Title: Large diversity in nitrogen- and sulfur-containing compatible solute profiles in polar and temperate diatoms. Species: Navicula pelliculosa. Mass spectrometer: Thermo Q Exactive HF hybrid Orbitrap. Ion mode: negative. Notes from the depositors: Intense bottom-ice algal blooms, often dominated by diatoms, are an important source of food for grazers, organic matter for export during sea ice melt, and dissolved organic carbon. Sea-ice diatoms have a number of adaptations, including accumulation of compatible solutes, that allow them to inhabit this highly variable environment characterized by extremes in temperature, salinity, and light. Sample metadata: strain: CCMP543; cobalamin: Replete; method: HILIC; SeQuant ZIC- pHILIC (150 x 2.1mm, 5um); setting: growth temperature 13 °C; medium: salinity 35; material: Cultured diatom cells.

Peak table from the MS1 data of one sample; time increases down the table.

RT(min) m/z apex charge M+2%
1.58 61.017 5.0e5 - -
1.58 89.023 1.3e5 - -
1.60 74.993 1.6e5 - -
1.62 146.024 1.5e5 - -
1.63 317.140 2.0e5 - -
1.65 61.036 2.2e5 - -
1.65 283.630 1.1e5 - -
1.66 297.153 3.5e5 - -
1.66 265.148 3.3e5 - -
1.66 227.463 2.2e5 - -
1.68 61.115 5.9e5 - -
1.68 60.869 5.7e5 - -
1.68 311.169 5.5e5 - -
1.68 325.185 4.0e5 - -
1.68 214.080 3.1e5 - -
1.71 99.019 1.5e5 - -
1.71 283.637 1.2e5 - -
1.71 169.098 9.0e4 - -
1.74 61.010 1.8e5 - -
1.74 72.992 9.5e4 - -
1.75 68.013 3.0e5 - -
1.75 61.005 1.3e5 - -
1.77 249.186 2.5e5 - -
1.77 61.005 2.3e5 - -
1.77 251.202 1.7e5 - -
1.77 60.976 1.2e5 - -
1.79 293.176 4.9e5 - -
1.79 130.040 2.2e5 - -
1.80 131.061 2.7e5 - -
1.80 333.208 2.7e5 - -
1.80 347.187 1.8e5 - -
1.82 299.202 6.5e5 - -
1.82 92.024 5.4e5 - -
1.82 133.051 2.8e5 - -
1.82 163.062 2.8e5 - -
1.82 214.082 2.3e5 - -
1.82 95.024 2.2e5 - -
1.82 131.035 2.2e5 - -
1.82 147.067 2.1e5 - -
1.82 227.201 2.1e5 - -
1.82 107.024 2.1e5 - -
1.82 197.154 1.9e5 - -
1.82 114.019 1.7e5 - -
1.82 277.145 1.6e5 - -
1.83 132.056 6.0e5 - -
1.83 61.115 4.0e5 - -
1.83 120.056 3.9e5 - -
1.83 210.059 3.4e5 - -
1.83 145.051 3.4e5 - -
1.83 82.029 3.3e5 - -
1.83 105.045 3.2e5 - -
1.83 123.055 3.0e5 - -
1.83 121.051 2.7e5 - -
1.83 150.066 2.6e5 - -
1.83 171.067 2.5e5 - -
1.83 118.040 2.4e5 - -
1.83 148.051 2.2e5 - -
1.83 159.067 2.1e5 - -
1.83 124.051 1.9e5 - -
1.83 157.051 1.3e5 - -
1.83 96.056 9.3e4 - -
1.85 65.013 4.0e5 - -
1.85 111.055 2.1e5 - -
1.85 187.133 1.9e5 - -
1.85 267.197 9.8e4 - -
1.85 177.078 8.2e4 - -
1.86 349.202 4.5e5 - -
1.86 112.998 2.1e5 - -
1.86 88.003 1.5e5 - -
1.86 247.134 1.3e5 - -
1.86 239.140 9.9e4 - -
1.88 253.145 4.8e5 - -
1.88 209.155 3.1e5 - -
1.88 311.187 1.0e5 - -
1.89 61.017 5.3e5 - -
1.89 283.192 1.9e5 - -
1.89 169.123 1.4e5 - -
1.91 173.118 3.4e5 - -
1.91 284.268 3.4e5 - -
1.91 134.035 2.2e5 - -
1.92 214.080 3.0e5 - -
1.92 213.149 2.4e5 - -
1.94 380.075 1.9e5 - -
1.95 165.019 2.8e5 - -
1.95 221.082 2.7e5 - -
1.95 177.091 2.3e5 - -
1.95 183.138 1.5e5 - -
1.97 257.155 2.2e5 - -
1.97 60.973 1.6e5 - -
1.97 211.134 1.6e5 - -
1.99 159.102 2.6e5 - -
1.99 199.134 1.2e5 - -
2.00 365.197 2.8e5 - -
2.00 148.051 2.4e5 - -
2.00 163.061 1.9e5 - -
2.02 141.091 2.8e5 - -
2.02 163.076 2.5e5 - -
2.02 227.458 2.5e5 - -
2.02 122.035 1.6e5 - -
2.02 157.051 1.5e5 - -
2.02 72.992 1.2e5 - -
2.05 239.159 2.3e5 - -
2.05 112.984 1.8e5 - -
2.05 277.145 1.3e5 - -
2.05 206.163 9.9e4 - -
2.05 115.039 9.7e4 - -
2.06 171.102 4.6e5 - -
2.06 89.023 1.5e5 - -
2.08 215.165 2.3e5 - -
2.08 169.086 1.8e5 - -
2.08 223.134 1.1e5 - -
2.09 185.111 1.8e5 - -
2.09 207.066 1.5e5 - -
2.09 124.051 1.3e5 - -
2.09 125.096 1.1e5 - -
2.11 61.115 4.5e5 - -
2.11 61.004 2.3e5 - -
2.11 61.006 2.3e5 - -
2.11 185.118 2.1e5 - -
2.11 239.140 8.6e4 - -
2.12 145.086 3.1e5 - -
2.12 61.027 2.8e5 - -
2.12 155.107 1.2e5 - -
2.14 88.039 1.4e5 - -
2.15 61.036 3.8e5 - -
2.17 100.039 1.2e5 - -
2.19 201.149 4.2e5 - -
2.19 110.035 1.8e5 - -
2.19 60.974 1.7e5 - -
2.19 122.035 1.4e5 - -
2.19 146.071 8.5e4 - -
2.20 82.040 5.5e5 - -
2.20 60.967 5.1e5 - -
2.20 68.013 2.4e5 - -
2.20 109.941 2.2e5 - -
2.20 147.067 2.1e5 - -
2.20 133.051 2.1e5 - -
2.20 157.051 1.5e5 - -
2.20 96.056 1.2e5 - -
2.22 61.010 1.9e5 - -
2.22 186.078 1.4e5 - -
2.22 100.985 1.4e5 - -
2.22 146.024 1.1e5 - -
2.23 242.176 5.1e5 - -
2.23 171.011 4.9e5 - -
2.23 169.098 1.1e5 - -
2.25 162.025 2.9e5 - -
2.25 383.096 1.4e5 - -
2.26 233.039 4.2e5 - -
2.26 154.087 2.3e5 - -
2.26 134.006 1.6e5 - -
2.28 61.027 2.8e5 - -
2.29 60.947 3.5e5 - -
2.29 138.019 3.0e5 - -
2.29 381.192 1.9e5 - -
2.29 95.024 1.5e5 - -
2.29 117.018 1.4e5 - -
2.32 300.182 4.7e5 - -
2.32 227.454 2.0e5 - -
2.32 206.163 1.1e5 - -
2.32 157.012 1.1e5 - -
2.34 170.028 1.7e5 - -
2.34 239.140 1.6e5 - -
2.34 293.176 8.5e4 - -
2.35 187.133 2.9e5 - -
2.37 163.076 2.2e5 - -
2.37 227.456 1.5e5 - -
2.38 61.115 4.3e5 - -
2.38 61.998 2.2e5 - -
2.38 318.102 2.1e5 - -
2.40 249.970 2.9e5 - -
2.41 107.035 5.3e5 - -
2.41 135.044 4.2e5 - -
2.41 150.066 1.4e5 - -
2.41 163.062 1.1e5 - -
2.43 115.039 3.0e5 - -
2.43 155.071 2.1e5 - -
2.44 212.022 1.3e5 - -
2.46 115.003 1.3e5 - -
2.46 146.024 1.1e5 - -
2.46 114.019 9.5e4 - -
2.47 76.969 6.7e5 - -
2.47 61.005 2.6e5 - -
2.47 177.049 2.3e5 - -
2.47 84.008 1.6e5 - -
2.49 61.011 1.9e5 - -
2.49 277.145 1.3e5 - -
2.49 88.039 1.3e5 - -
2.49 283.637 9.8e4 - -
2.50 193.087 4.3e5 - -
2.50 151.039 2.8e5 - -
2.50 157.086 2.6e5 - -
2.50 227.452 1.9e5 - -
2.50 345.103 1.7e5 - -
2.50 183.102 1.5e5 - -
2.52 149.096 1.7e5 - -
2.53 61.027 2.8e5 - -
2.53 239.140 1.1e5 - -
2.55 261.125 1.2e5 - -
2.57 92.024 6.5e5 - -
2.57 145.051 5.8e5 - -
2.57 173.118 5.7e5 - -
2.57 81.045 5.1e5 - -
2.57 120.056 4.8e5 - -
2.57 82.029 4.8e5 - -
2.57 136.051 4.6e5 - -
2.57 105.045 4.4e5 - -
2.57 68.013 4.3e5 - -
2.57 163.062 4.2e5 - -
2.57 133.051 4.1e5 - -
2.57 123.055 4.0e5 - -
2.57 118.040 3.8e5 - -
2.57 124.051 3.8e5 - -
2.57 111.055 3.7e5 - -
2.57 148.051 3.6e5 - -
2.57 110.035 3.4e5 - -
2.57 131.035 3.0e5 - -
2.57 96.056 2.6e5 - -
2.57 95.024 2.5e5 - -
2.57 173.082 1.8e5 - -
2.58 124.990 2.7e5 - -
2.60 337.907 3.8e5 - -
2.60 217.005 3.4e5 - -
2.60 230.987 3.0e5 - -
2.61 285.126 1.8e5 - -
2.63 219.060 2.6e5 - -
2.63 293.151 9.0e4 - -
2.64 93.018 5.4e5 - -
2.67 81.045 4.4e5 - -
2.67 99.019 3.2e5 - -
2.67 61.009 1.6e5 - -
2.67 277.145 1.1e5 - -
2.69 117.055 4.7e5 - -
2.69 143.071 3.9e5 - -
2.69 75.989 3.4e5 - -
2.69 531.245 3.3e5 - -
2.69 199.097 2.5e5 - -
2.69 201.124 2.1e5 - -
2.69 145.086 1.9e5 - -
2.69 115.003 1.0e5 - -
2.70 229.144 4.3e5 - -
2.70 172.061 3.9e5 - -
2.70 148.051 3.4e5 - -
2.70 186.113 2.9e5 - -
2.70 325.059 2.1e5 - -
2.71 359.208 6.4e5 - -
2.71 227.448 2.1e5 - -
2.71 137.035 1.3e5 - -
2.73 131.035 6.5e5 - -
2.73 145.051 6.3e5 - -
2.73 130.040 6.0e5 - -
2.73 118.040 5.8e5 - -
2.73 171.067 5.7e5 - -
2.73 121.051 5.2e5 - -
2.73 159.067 4.8e5 - -
2.73 157.051 4.2e5 - -
2.73 134.035 4.1e5 - -
2.73 150.066 3.9e5 - -
2.73 147.067 3.1e5 - -
2.73 186.078 3.0e5 - -
2.73 175.062 2.7e5 - -
2.73 189.078 1.8e5 - -
2.74 87.008 1.0e5 - -
2.79 61.017 4.9e5 - -
2.81 61.005 3.3e5 - -
2.81 74.993 2.3e5 - -
2.81 117.018 1.3e5 - -
2.84 61.027 3.0e5 - -
2.84 89.023 1.0e5 - -
2.85 72.992 9.9e4 - -
2.87 60.973 1.4e5 - -
2.87 95.024 1.2e5 - -
2.87 138.066 1.1e5 - -
2.87 123.901 8.8e4 - -
2.88 129.055 1.0e5 - -
2.91 130.040 4.0e5 - -
2.91 172.957 1.2e5 - -
2.93 61.002 5.9e5 - -
2.95 115.039 1.2e5 - -
2.98 148.059 1.3e5 - -
2.98 109.941 1.0e5 - -
2.99 227.201 1.4e5 - -
3.01 109.040 6.2e5 - -
3.01 61.005 2.9e5 - -
3.01 95.024 1.3e5 - -
3.01 90.970 1.2e5 - -
3.02 60.957 3.3e5 - -
3.02 100.984 1.6e5 - -
3.04 60.979 2.7e5 - -
3.04 123.901 7.6e4 - -
3.06 60.869 4.6e5 - -
3.06 169.098 1.1e5 - -
3.09 64.000 1.6e5 - -
3.09 88.039 1.1e5 - -
3.09 283.638 9.8e4 - -
3.10 72.992 9.0e4 - -
3.12 60.973 1.7e5 - -
3.12 100.039 1.2e5 - -
3.15 133.051 6.7e5 - -
3.15 68.013 5.8e5 - -
3.15 123.055 5.6e5 - -
3.15 110.035 5.4e5 - -
3.15 111.055 4.7e5 - -
3.15 82.029 4.1e5 - -
3.15 138.066 3.2e5 - -
3.15 107.024 2.2e5 - -
3.18 80.011 9.5e4 - -
3.18 110.975 9.0e4 - -
3.20 115.003 1.1e5 - -
3.21 61.036 1.9e5 - -
3.24 82.040 5.2e5 - -
3.24 150.066 1.9e5 - -
3.26 60.869 4.6e5 - -
3.26 61.011 1.4e5 - -
3.26 134.035 1.3e5 - -
3.27 61.010 1.6e5 - -
3.27 60.975 1.4e5 - -
3.27 88.039 1.3e5 - -
3.27 168.049 1.1e5 - -
3.29 130.040 2.1e5 - -
3.29 159.067 1.4e5 - -
3.30 82.953 2.4e5 - -
3.32 107.043 1.8e5 - -
3.32 89.023 1.3e5 - -
3.32 283.637 8.5e4 - -
3.33 214.081 2.4e5 - -
3.33 167.057 9.0e4 - -
3.35 110.975 1.0e5 - -
3.37 169.098 1.1e5 - -
3.40 65.013 3.2e5 - -
3.41 61.115 5.0e5 - -
3.41 227.443 2.1e5 - -
3.43 61.004 2.4e5 - -
3.43 99.019 9.9e4 - -
3.44 61.027 3.0e5 - -
3.44 100.985 1.4e5 - -
3.46 235.121 9.5e4 - -
3.47 61.017 4.9e5 - -
3.49 172.957 1.4e5 - -
3.49 134.894 1.0e5 - -
3.50 132.056 6.8e5 - -
3.50 61.017 6.5e5 - -
3.50 92.024 6.2e5 - -
3.50 68.013 4.8e5 - -
3.50 105.045 4.6e5 - -
3.50 145.051 4.2e5 - -
3.50 120.056 3.8e5 - -
3.50 136.051 3.6e5 - -
3.50 81.045 3.5e5 - -
3.50 150.066 3.2e5 - -
3.50 123.055 2.8e5 - -
3.50 124.051 2.7e5 - -
3.50 118.040 2.6e5 - -
3.50 65.997 2.5e5 - -
3.50 148.051 2.4e5 - -
3.50 157.051 2.1e5 - -
3.50 131.035 1.6e5 - -
3.50 111.019 1.4e5 - -
3.52 164.035 1.4e5 - -
3.54 82.029 3.7e5 - -
3.54 61.005 2.1e5 - -
3.55 114.019 1.9e5 - -
3.57 61.115 3.7e5 - -
3.57 129.091 9.2e4 - -
3.58 60.973 1.8e5 - -
3.60 227.201 1.5e5 - -
3.62 128.034 1.2e5 - -
3.62 283.638 8.9e4 - -
3.66 61.004 2.5e5 - -
3.68 87.008 5.1e5 - -
3.68 74.993 1.3e5 - -
3.69 60.869 4.5e5 - -
3.69 214.081 2.5e5 - -
3.69 115.039 1.5e5 - -
3.71 206.163 1.3e5 - -
3.72 61.017 5.6e5 - -
3.72 61.004 2.7e5 - -
3.74 89.023 1.2e5 - -
3.77 60.947 3.9e5 - -
3.77 61.036 3.0e5 - -
3.77 88.003 1.3e5 - -
3.80 114.935 5.4e5 - -
3.80 154.087 1.6e5 - -
3.82 186.905 1.4e5 - -
3.83 61.115 5.3e5 - -
3.83 63.991 4.1e5 - -
3.83 227.443 2.2e5 - -
3.83 168.999 1.8e5 - -
3.85 210.950 6.9e5 - -
3.85 112.998 1.6e5 - -
3.87 161.913 2.8e5 - -
3.88 133.051 1.9e5 - -
3.88 171.067 1.6e5 - -
3.90 71.013 3.5e5 - -
3.90 248.894 2.8e5 - -
3.90 62.984 2.3e5 - -
3.90 115.920 1.5e5 - -
3.91 61.017 6.3e5 - -
3.91 157.015 4.8e5 - -
3.91 136.051 2.1e5 - -
